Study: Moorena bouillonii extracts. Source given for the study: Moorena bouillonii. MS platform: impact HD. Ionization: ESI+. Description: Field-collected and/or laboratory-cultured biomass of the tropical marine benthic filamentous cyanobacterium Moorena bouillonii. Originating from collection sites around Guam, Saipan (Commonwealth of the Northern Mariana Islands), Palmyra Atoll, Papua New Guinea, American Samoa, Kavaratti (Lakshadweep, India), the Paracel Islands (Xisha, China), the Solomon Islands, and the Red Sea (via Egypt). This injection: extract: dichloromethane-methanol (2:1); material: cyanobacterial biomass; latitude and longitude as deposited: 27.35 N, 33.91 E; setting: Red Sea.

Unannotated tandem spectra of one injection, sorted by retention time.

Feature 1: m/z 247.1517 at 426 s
165.0907 : 11;
148.0631 : 31;
125.0627 : 15;
124.0607 : 100;
107.0321 : 9;
83.0286 : 5

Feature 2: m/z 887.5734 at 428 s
887.5729 : 21;
869.5626 : 10;
610.2735 : 18;
609.2700 : 47;
608.2626 : 15;
593.2654 : 9;
592.2629 : 39;
591.2594 : 100;
559.2325 : 9;
531.2370 : 11

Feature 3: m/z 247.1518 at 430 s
165.0928 : 15;
148.0628 : 33;
125.0638 : 12;
124.0603 : 100;
107.0324 : 4;
83.0272 : 3

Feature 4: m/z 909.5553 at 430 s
909.5541 : 83;
633.2595 : 11;
632.2580 : 43;
631.2532 : 100;
629.2440 : 8;
613.2465 : 21;
587.2628 : 16;
581.2171 : 21;
555.2401 : 14;
537.2263 : 29

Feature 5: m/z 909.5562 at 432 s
909.5556 : 76;
633.2608 : 9;
632.2567 : 38;
631.2541 : 100;
613.2432 : 14;
587.2578 : 13;
581.2153 : 9;
555.2371 : 21;
538.2266 : 10;
537.2241 : 21

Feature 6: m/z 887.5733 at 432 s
887.5731 : 23;
869.5627 : 10;
610.2737 : 18;
609.2702 : 47;
608.2628 : 15;
592.2626 : 40;
591.2598 : 100;
559.2336 : 10;
549.2475 : 9;
531.2374 : 12

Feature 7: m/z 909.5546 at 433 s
909.5533 : 71;
632.2556 : 39;
631.2546 : 100;
629.2441 : 8;
613.2452 : 20;
587.2621 : 16;
581.2165 : 16;
555.2349 : 21;
538.2246 : 8;
537.2253 : 21

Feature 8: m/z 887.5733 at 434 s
887.5732 : 22;
869.5620 : 10;
610.2732 : 18;
609.2705 : 48;
608.2631 : 16;
592.2632 : 41;
591.2596 : 100;
559.2330 : 9;
549.2470 : 9;
531.2378 : 12

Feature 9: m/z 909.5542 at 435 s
909.5526 : 79;
633.2554 : 13;
632.2574 : 42;
631.2512 : 100;
613.2414 : 16;
587.2610 : 14;
581.2173 : 12;
555.2346 : 26;
538.2354 : 11;
537.2240 : 26

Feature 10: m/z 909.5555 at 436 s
909.5560 : 79;
632.2549 : 37;
631.2537 : 100;
613.2419 : 22;
587.2628 : 15;
581.2142 : 14;
556.2384 : 10;
555.2379 : 22;
538.2260 : 11;
537.2253 : 25

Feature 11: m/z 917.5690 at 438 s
917.5737 : 49;
915.5726 : 22;
639.2800 : 44;
610.2748 : 24;
609.2715 : 58;
608.2584 : 24;
592.2640 : 41;
591.2599 : 100;
552.2706 : 45;
551.2643 : 68

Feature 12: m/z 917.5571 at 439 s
915.5677 : 22;
640.2850 : 21;
639.2806 : 46;
610.2711 : 24;
609.2693 : 58;
608.2620 : 17;
592.2630 : 34;
591.2598 : 100;
552.2690 : 40;
551.2635 : 71

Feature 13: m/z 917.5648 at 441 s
917.5779 : 63;
640.2859 : 23;
639.2824 : 67;
621.2701 : 28;
609.2714 : 54;
608.2598 : 24;
592.2609 : 32;
591.2598 : 85;
552.2697 : 65;
551.2634 : 100

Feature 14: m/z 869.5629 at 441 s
869.5638 : 100;
867.5543 : 2;
866.5990 : 2;
594.2815 : 2;
593.2715 : 6;
592.2656 : 23;
591.2588 : 59;
383.0805 : 2;
222.0445 : 4;
121.0740 : 3

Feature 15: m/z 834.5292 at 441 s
557.2315 : 11;
556.2281 : 30;
554.2118 : 12;
538.2146 : 8;
525.2031 : 9;
524.2010 : 33;
523.1872 : 25;
522.1840 : 100;
496.2011 : 9;
494.1880 : 17

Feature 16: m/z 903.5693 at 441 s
903.5686 : 85;
631.2523 : 82;
626.2705 : 41;
625.2636 : 100;
609.2727 : 27;
592.2607 : 35;
591.2603 : 55;
565.2429 : 33;
538.2536 : 26;
537.2342 : 24

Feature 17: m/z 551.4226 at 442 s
459.3550 : 100;
209.1151 : 93;
205.1402 : 76;
173.1125 : 92;
171.0951 : 83;
145.0793 : 82;
143.0627 : 71;
119.0589 : 78;
105.0415 : 71;
95.0555 : 83

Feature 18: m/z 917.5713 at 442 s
917.5776 : 53;
640.2838 : 21;
639.2820 : 63;
610.2755 : 20;
609.2698 : 47;
608.2607 : 26;
592.2615 : 27;
591.2583 : 70;
552.2691 : 52;
551.2647 : 100

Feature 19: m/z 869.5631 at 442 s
869.5630 : 100;
867.6140 : 5;
866.6270 : 2;
593.2642 : 9;
592.2632 : 30;
591.2595 : 62;
531.2462 : 3;
411.1178 : 3;
383.0797 : 2;
222.0443 : 4

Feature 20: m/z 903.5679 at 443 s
903.5695 : 92;
631.2510 : 90;
626.2709 : 41;
625.2640 : 97;
609.2706 : 44;
608.2596 : 25;
607.2570 : 33;
592.2664 : 51;
591.2578 : 100;
537.2366 : 29

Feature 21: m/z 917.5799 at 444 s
917.5831 : 66;
915.5715 : 19;
641.2643 : 21;
640.2841 : 27;
639.2839 : 69;
609.2679 : 19;
591.2597 : 22;
553.2740 : 18;
552.2692 : 56;
551.2634 : 100

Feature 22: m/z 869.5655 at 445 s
869.5623 : 100;
867.6071 : 3;
597.3027 : 2;
593.2740 : 5;
592.2638 : 26;
591.2587 : 60;
411.1140 : 2;
222.0425 : 2

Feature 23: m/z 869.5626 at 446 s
869.5584 : 100;
867.6091 : 2;
867.5753 : 2;
597.3076 : 2;
593.2599 : 6;
592.2608 : 21;
591.2608 : 58;
533.2560 : 2;
411.1110 : 2;
222.0402 : 4

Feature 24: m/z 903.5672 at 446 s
903.5686 : 36;
883.5378 : 22;
631.2521 : 32;
626.2714 : 16;
625.2637 : 31;
610.2735 : 21;
609.2708 : 52;
608.2621 : 15;
592.2617 : 38;
591.2593 : 100

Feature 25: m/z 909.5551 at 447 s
909.5540 : 66;
633.2606 : 10;
632.2565 : 35;
631.2528 : 100;
613.2407 : 15;
587.2598 : 14;
582.2224 : 7;
581.2134 : 14;
555.2358 : 18;
537.2240 : 20

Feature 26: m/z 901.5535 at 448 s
901.5484 : 15;
885.5542 : 14;
883.5407 : 15;
626.2719 : 16;
625.2643 : 43;
610.2706 : 18;
609.2694 : 51;
608.2664 : 16;
592.2631 : 40;
591.2596 : 100

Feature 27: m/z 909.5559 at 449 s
909.5547 : 90;
633.2585 : 11;
632.2561 : 42;
631.2522 : 100;
613.2435 : 19;
587.2637 : 19;
581.2150 : 19;
555.2346 : 21;
538.2291 : 12;
537.2225 : 29

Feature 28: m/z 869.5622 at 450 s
869.5627 : 100;
867.6150 : 2;
866.6071 : 2;
593.2747 : 5;
592.2644 : 24;
591.2605 : 63;
591.1669 : 1;
531.2339 : 2;
411.1137 : 3;
181.0642 : 2

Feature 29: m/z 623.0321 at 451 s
623.0316 : 100;
558.0139 : 27;
540.0040 : 89;
477.9846 : 33;
475.9895 : 16;
455.9833 : 18;
415.9671 : 11;
413.9702 : 12;
393.9637 : 15;
331.9442 : 10

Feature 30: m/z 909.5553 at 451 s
909.5555 : 70;
633.2604 : 11;
632.2551 : 45;
631.2534 : 100;
613.2425 : 16;
587.2611 : 13;
581.2161 : 13;
555.2347 : 18;
538.2267 : 8;
537.2228 : 23

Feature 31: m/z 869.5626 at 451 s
869.5627 : 100;
867.6452 : 2;
866.6036 : 2;
594.2767 : 1;
593.2686 : 8;
592.2620 : 24;
591.2596 : 48;
533.2448 : 1;
532.2467 : 1;
222.0441 : 2

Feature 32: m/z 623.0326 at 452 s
623.0311 : 100;
558.0148 : 26;
541.0074 : 10;
540.0042 : 82;
477.9844 : 32;
475.9896 : 14;
455.9812 : 13;
415.9687 : 10;
413.9699 : 12;
393.9637 : 16

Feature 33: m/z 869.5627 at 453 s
869.5604 : 100;
867.5490 : 2;
866.6077 : 3;
865.6067 : 1;
593.2678 : 5;
592.2613 : 25;
591.2602 : 62;
531.2332 : 2;
222.0413 : 2

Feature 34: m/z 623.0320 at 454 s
623.0316 : 100;
558.0141 : 27;
540.0034 : 86;
477.9856 : 34;
475.9892 : 16;
455.9818 : 19;
415.9661 : 9;
413.9695 : 10;
393.9633 : 18;
331.9439 : 10

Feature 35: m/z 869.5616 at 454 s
869.5625 : 100;
867.5734 : 1;
866.6378 : 2;
594.2798 : 2;
593.2689 : 9;
592.2639 : 26;
591.2592 : 55;
531.2336 : 2;
520.2157 : 1

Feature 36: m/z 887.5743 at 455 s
887.5735 : 27;
869.5621 : 10;
610.2735 : 21;
609.2704 : 54;
608.2629 : 16;
592.2629 : 41;
591.2599 : 100;
559.2323 : 10;
549.2479 : 10;
531.2374 : 13

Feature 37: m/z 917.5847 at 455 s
917.5844 : 59;
899.5765 : 14;
640.2839 : 31;
639.2834 : 66;
622.2739 : 19;
621.2718 : 50;
579.2578 : 11;
553.2714 : 14;
552.2689 : 58;
551.2637 : 100

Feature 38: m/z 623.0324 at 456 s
623.0318 : 100;
558.0154 : 29;
541.0080 : 10;
540.0049 : 86;
477.9851 : 34;
475.9906 : 19;
455.9826 : 17;
415.9653 : 11;
413.9703 : 13;
393.9620 : 16

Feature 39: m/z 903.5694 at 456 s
903.5711 : 93;
885.5588 : 43;
631.2526 : 100;
626.2698 : 37;
625.2656 : 91;
609.2688 : 56;
592.2628 : 37;
591.2590 : 55;
538.2571 : 32;
537.2345 : 32

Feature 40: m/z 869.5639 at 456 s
869.5626 : 100;
867.6205 : 2;
866.5915 : 2;
594.2753 : 2;
593.2719 : 5;
592.2641 : 23;
591.2621 : 61;
532.2453 : 2;
531.2393 : 3;
222.0417 : 2

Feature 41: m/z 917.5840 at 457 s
917.5852 : 65;
899.5734 : 15;
640.2850 : 29;
639.2821 : 74;
638.2729 : 12;
623.2568 : 11;
622.2747 : 24;
621.2712 : 68;
552.2689 : 56;
551.2642 : 100

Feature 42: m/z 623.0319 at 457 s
623.0314 : 100;
558.0150 : 29;
541.0072 : 10;
540.0033 : 90;
477.9860 : 34;
475.9892 : 18;
455.9830 : 19;
415.9656 : 14;
413.9705 : 12;
393.9635 : 19

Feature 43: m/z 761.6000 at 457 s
761.5999 : 100;
759.7567 : 2;
759.5893 : 2;
759.4018 : 1;
758.7640 : 2;
443.2231 : 1;
248.0658 : 1;
217.0791 : 1;
216.0707 : 3;
155.0336 : 1

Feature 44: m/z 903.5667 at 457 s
903.5695 : 86;
885.5577 : 33;
631.2526 : 95;
626.2662 : 34;
625.2640 : 100;
609.2700 : 35;
592.2615 : 38;
591.2606 : 68;
565.2461 : 26;
537.2299 : 33

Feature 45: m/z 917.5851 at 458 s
917.5851 : 68;
900.5802 : 16;
899.5743 : 22;
640.2847 : 32;
639.2839 : 92;
622.2748 : 39;
621.2709 : 91;
553.2719 : 16;
552.2698 : 55;
551.2645 : 100

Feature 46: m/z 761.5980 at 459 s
761.5973 : 100;
759.7695 : 1;
759.5856 : 2;
758.7619 : 2;
758.5700 : 1;
284.1383 : 2;
283.1291 : 1;
216.0707 : 3

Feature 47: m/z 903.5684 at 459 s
903.5671 : 71;
885.5568 : 25;
631.2549 : 100;
626.2682 : 37;
625.2657 : 65;
610.2744 : 23;
609.2717 : 47;
592.2625 : 36;
591.2602 : 74;
537.2296 : 30

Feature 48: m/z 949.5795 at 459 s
673.2895 : 13;
672.2773 : 63;
671.2723 : 100;
640.2512 : 26;
639.2449 : 56;
622.2353 : 19;
621.2341 : 58;
589.2093 : 21;
577.2402 : 17;
545.2241 : 11

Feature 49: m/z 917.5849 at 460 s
917.5844 : 67;
899.5746 : 25;
640.2851 : 32;
639.2815 : 74;
623.2598 : 20;
622.2735 : 43;
621.2708 : 100;
589.2429 : 16;
552.2670 : 43;
551.2639 : 82

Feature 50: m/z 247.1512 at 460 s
189.0952 : 4;
165.0919 : 11;
148.0624 : 30;
125.0611 : 8;
124.0605 : 100;
107.0326 : 7;
83.0293 : 3

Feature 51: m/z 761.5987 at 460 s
761.5986 : 100;
759.7586 : 2;
759.5449 : 2;
758.7573 : 2;
758.6368 : 1;
288.7565 : 1;
283.1345 : 1;
217.0740 : 1;
216.0709 : 2;
105.0410 : 1

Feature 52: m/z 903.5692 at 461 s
903.5685 : 46;
631.2516 : 66;
626.2667 : 24;
625.2646 : 47;
610.2715 : 23;
609.2700 : 37;
592.2628 : 41;
591.2589 : 100;
555.2357 : 20;
537.2303 : 18

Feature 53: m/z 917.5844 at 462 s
917.5833 : 58;
899.5719 : 22;
640.2847 : 30;
639.2821 : 76;
623.2603 : 17;
622.2744 : 45;
621.2723 : 100;
589.2438 : 17;
552.2688 : 35;
551.2628 : 66

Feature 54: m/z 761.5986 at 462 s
761.5986 : 100;
759.7603 : 1;
759.6042 : 1;
759.5599 : 2;
758.7522 : 1;
284.1386 : 1;
283.1281 : 1;
216.0671 : 1;
162.0199 : 1;
149.1087 : 1

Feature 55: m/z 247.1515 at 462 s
189.0921 : 5;
165.0929 : 15;
148.0625 : 23;
125.0628 : 7;
124.0604 : 100;
107.0313 : 4;
83.0277 : 5

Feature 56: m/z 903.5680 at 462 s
903.5653 : 50;
631.2535 : 69;
626.2680 : 19;
625.2662 : 47;
613.2408 : 17;
610.2709 : 18;
609.2717 : 38;
607.2574 : 21;
592.2640 : 35;
591.2598 : 100

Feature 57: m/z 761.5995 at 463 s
761.5981 : 100;
759.7576 : 2;
759.5675 : 1;
758.7635 : 1;
758.5678 : 1;
285.1382 : 1;
284.1367 : 1;
248.0619 : 1;
216.0705 : 4;
147.0948 : 1

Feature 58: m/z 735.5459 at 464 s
735.5450 : 100;
733.5909 : 2;
733.5212 : 4;
672.5536 : 3;
671.5602 : 7;
217.1806 : 3;
216.0684 : 5;
203.1595 : 3;
149.1095 : 4;
94.9942 : 3

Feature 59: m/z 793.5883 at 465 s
793.5850 : 100;
791.5733 : 17;
776.5842 : 28;
775.5751 : 40;
761.5633 : 17;
557.3702 : 17;
437.2707 : 17;
369.2087 : 20;
283.1291 : 20;
216.0698 : 19

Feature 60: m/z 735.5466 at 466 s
735.5464 : 100;
733.5269 : 3;
733.3762 : 3;
732.5911 : 4;
732.5345 : 3;
671.5623 : 6;
613.5638 : 2;
464.3105 : 3;
177.1444 : 2;
127.0244 : 3

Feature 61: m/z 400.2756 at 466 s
400.2741 : 100;
137.0720 : 5

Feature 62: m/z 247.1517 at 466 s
189.0933 : 3;
165.0922 : 8;
149.0640 : 4;
148.0633 : 20;
125.0630 : 5;
124.0606 : 100;
107.0323 : 10;
83.0286 : 6

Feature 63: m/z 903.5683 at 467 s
903.5660 : 38;
901.5834 : 23;
631.2527 : 78;
625.2673 : 46;
623.2889 : 22;
609.2674 : 41;
608.2635 : 28;
607.2529 : 44;
592.2606 : 48;
591.2595 : 100

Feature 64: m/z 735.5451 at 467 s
735.5480 : 100;
733.5504 : 5;
671.5629 : 13;
197.0585 : 6;
161.1097 : 5;
127.0251 : 6

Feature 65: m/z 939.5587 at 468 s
939.5656 : 70;
663.2526 : 18;
662.2498 : 30;
661.2567 : 78;
660.2471 : 100;
629.2336 : 29;
601.2336 : 31;
575.2421 : 54;
574.2404 : 59;
573.2376 : 67

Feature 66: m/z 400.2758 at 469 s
400.2765 : 100;
175.1269 : 4

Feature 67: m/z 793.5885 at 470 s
793.5898 : 100;
776.5811 : 27;
775.5786 : 35;
761.5587 : 11;
489.3019 : 16;
421.2367 : 11;
351.1962 : 11;
284.1347 : 13;
283.1290 : 16;
216.0696 : 24

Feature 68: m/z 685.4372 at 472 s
685.4373 : 100;
683.5343 : 2

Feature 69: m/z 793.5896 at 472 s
793.5881 : 100;
776.5815 : 21;
775.5807 : 38;
693.5030 : 10;
489.3062 : 24;
421.2426 : 24;
369.2115 : 11;
301.1388 : 15;
283.1299 : 20;
216.0683 : 17

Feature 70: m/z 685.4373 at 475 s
685.4370 : 100;
683.5193 : 1

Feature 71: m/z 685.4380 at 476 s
685.4376 : 100;
683.5237 : 2

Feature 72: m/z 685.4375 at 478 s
685.4371 : 100;
683.5233 : 1

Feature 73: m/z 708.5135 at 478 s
664.4592 : 42;
663.4540 : 77;
609.3937 : 9;
608.3957 : 45;
607.3907 : 99;
552.3281 : 42;
551.3269 : 98;
496.2655 : 32;
495.2626 : 100;
439.1982 : 18

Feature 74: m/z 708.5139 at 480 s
664.4573 : 35;
663.4540 : 65;
608.3936 : 39;
607.3904 : 97;
553.3337 : 11;
552.3312 : 42;
551.3266 : 100;
496.2663 : 25;
495.2625 : 89;
439.1978 : 17

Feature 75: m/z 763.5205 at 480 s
761.5984 : 100;
495.2602 : 2;
216.0726 : 2;
102.0986 : 7;
102.0445 : 2;
101.0418 : 42

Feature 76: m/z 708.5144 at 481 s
664.4573 : 37;
663.4554 : 73;
609.3963 : 11;
608.3956 : 47;
607.3907 : 95;
552.3309 : 42;
551.3267 : 100;
496.2669 : 30;
495.2625 : 92;
439.1996 : 17

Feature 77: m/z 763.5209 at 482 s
761.5981 : 100;
761.5128 : 3;
551.3293 : 2;
284.1386 : 2;
216.0673 : 2;
102.0985 : 8;
101.0418 : 48

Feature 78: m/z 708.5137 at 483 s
664.4576 : 30;
663.4541 : 71;
609.3979 : 8;
608.3941 : 40;
607.3895 : 92;
552.3294 : 35;
551.3259 : 98;
496.2660 : 29;
495.2620 : 100;
439.1998 : 21

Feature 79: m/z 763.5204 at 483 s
761.5981 : 100;
216.0701 : 3;
102.0978 : 4;
101.0417 : 56

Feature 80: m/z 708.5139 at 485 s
664.4539 : 31;
663.4581 : 55;
608.3951 : 34;
607.3903 : 100;
553.3345 : 9;
552.3318 : 34;
551.3271 : 85;
496.2663 : 31;
495.2627 : 78;
439.1971 : 10

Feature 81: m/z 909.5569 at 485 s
909.5540 : 66;
633.2611 : 8;
632.2559 : 36;
631.2534 : 100;
613.2407 : 4;
587.2607 : 7;
582.2211 : 8;
581.2151 : 13;
555.2343 : 6;
537.2277 : 6

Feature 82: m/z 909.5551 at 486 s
909.5549 : 64;
633.2582 : 8;
632.2558 : 41;
631.2537 : 100;
629.2365 : 4;
613.2411 : 5;
587.2653 : 6;
581.2147 : 18;
555.2403 : 8;
537.2192 : 6

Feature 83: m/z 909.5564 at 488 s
909.5566 : 59;
633.2517 : 7;
632.2567 : 37;
631.2524 : 100;
629.2374 : 5;
613.2416 : 6;
587.2653 : 5;
582.2170 : 5;
581.2137 : 10;
555.2339 : 6

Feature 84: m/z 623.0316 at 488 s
623.0309 : 100;
558.0138 : 30;
540.0031 : 89;
477.9859 : 30;
475.9882 : 18;
455.9815 : 13;
415.9678 : 13;
413.9694 : 14;
393.9647 : 19;
331.9419 : 11

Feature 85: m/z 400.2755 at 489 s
400.2747 : 100;
399.3013 : 19;
399.2644 : 8

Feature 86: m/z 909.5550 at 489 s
909.5555 : 64;
633.2566 : 7;
632.2572 : 28;
631.2526 : 100;
629.2363 : 4;
613.2404 : 5;
582.2176 : 5;
581.2145 : 11;
555.2360 : 5;
537.2232 : 4

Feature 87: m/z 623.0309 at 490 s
623.0310 : 100;
558.0164 : 26;
540.0033 : 84;
477.9848 : 27;
475.9914 : 17;
455.9832 : 16;
415.9701 : 8;
413.9697 : 11;
393.9638 : 19;
331.9413 : 9

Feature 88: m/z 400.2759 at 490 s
400.2755 : 100;
399.2980 : 11

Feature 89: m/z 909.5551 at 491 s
909.5559 : 71;
633.2640 : 8;
632.2568 : 32;
631.2528 : 100;
629.2365 : 6;
613.2395 : 5;
587.2629 : 8;
582.2195 : 5;
581.2157 : 15;
555.2356 : 6

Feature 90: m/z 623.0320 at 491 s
623.0309 : 100;
558.0175 : 25;
541.0080 : 13;
540.0029 : 82;
477.9856 : 29;
475.9912 : 22;
455.9837 : 18;
415.9675 : 14;
413.9706 : 11;
393.9640 : 16

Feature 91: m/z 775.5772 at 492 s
775.5791 : 100;
772.7785 : 1;
772.6043 : 1;
757.5117 : 1;
694.4433 : 1;
497.2251 : 5;
415.1378 : 2;
337.1824 : 1;
297.1410 : 1;
216.0711 : 2

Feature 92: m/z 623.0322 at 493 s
623.0311 : 100;
558.0151 : 25;
540.0029 : 76;
477.9859 : 32;
475.9907 : 17;
455.9845 : 15;
415.9671 : 9;
413.9707 : 13;
393.9621 : 18;
289.9290 : 7

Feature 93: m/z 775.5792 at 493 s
775.5776 : 100;
773.7816 : 1;
721.5491 : 1;
498.2289 : 1;
497.2235 : 2;
415.1382 : 2;
284.1333 : 1;
248.0596 : 1;
216.0692 : 2;
162.0212 : 1

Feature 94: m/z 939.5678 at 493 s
939.5668 : 100;
662.2684 : 45;
661.2632 : 88;
643.2541 : 26;
629.2341 : 13;
618.2770 : 11;
617.2796 : 14;
611.2276 : 13;
585.2462 : 11;
567.2369 : 13

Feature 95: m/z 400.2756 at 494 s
400.2745 : 100;
398.2076 : 3;
206.0978 : 3

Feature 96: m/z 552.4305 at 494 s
550.6270 : 100;
472.3655 : 71;
459.3587 : 39;
336.2355 : 40;
205.1413 : 83;
159.0933 : 32;
157.0777 : 42;
145.0770 : 46;
121.0746 : 40;
119.0584 : 35

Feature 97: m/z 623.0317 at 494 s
623.0323 : 100;
558.0159 : 28;
541.0054 : 10;
540.0038 : 86;
477.9849 : 29;
475.9914 : 24;
455.9836 : 13;
415.9667 : 9;
413.9695 : 12;
393.9628 : 16

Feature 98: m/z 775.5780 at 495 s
775.5784 : 100;
773.5968 : 2;
772.7813 : 2;
693.4508 : 2;
497.2275 : 4;
465.1964 : 1;
415.1426 : 3;
383.1128 : 1;
216.0695 : 4;
158.9981 : 1

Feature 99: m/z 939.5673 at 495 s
939.5674 : 100;
662.2667 : 37;
661.2642 : 88;
643.2528 : 19;
618.2773 : 10;
617.2768 : 25;
611.2222 : 16;
585.2459 : 21;
573.2417 : 9;
567.2374 : 19

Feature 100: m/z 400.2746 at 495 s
400.2755 : 100;
130.0956 : 4
